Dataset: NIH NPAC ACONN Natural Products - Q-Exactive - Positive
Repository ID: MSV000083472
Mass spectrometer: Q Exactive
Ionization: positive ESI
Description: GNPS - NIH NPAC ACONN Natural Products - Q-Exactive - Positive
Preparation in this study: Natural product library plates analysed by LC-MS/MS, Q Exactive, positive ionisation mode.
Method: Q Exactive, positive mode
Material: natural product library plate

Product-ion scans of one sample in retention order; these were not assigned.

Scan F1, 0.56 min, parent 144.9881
Ion m/z;I
62.019;999
79.021;624
114.986;548
134.920;420
123.991;411
61.011;71
90.948;68
116.909;53
63.998;44
105.981;38
72.937;37
71.930;31
137.943;28
135.928;23
70.958;23
108.958;23
88.968;18
63.022;18
127.987;17
125.961;13
121.966;12
115.981;12
89.940;11
107.950;11
55.935;11

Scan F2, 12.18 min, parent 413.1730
Ion m/z;I
413.172;999
123.044;309
367.892;26
186.003;25
184.857;24
171.189;23
67.016;23
198.008;21

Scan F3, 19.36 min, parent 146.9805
Ion m/z;I
124.015;999
123.964;641
64.928;143
142.026;141
105.954;67
97.008;52
122.019;43
146.980;31
78.997;11

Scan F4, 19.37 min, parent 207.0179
Ion m/z;I
115.964;999
133.975;402
184.002;125
165.991;77
116.972;71
156.991;45
84.960;24
165.114;20
138.980;17
142.975;13
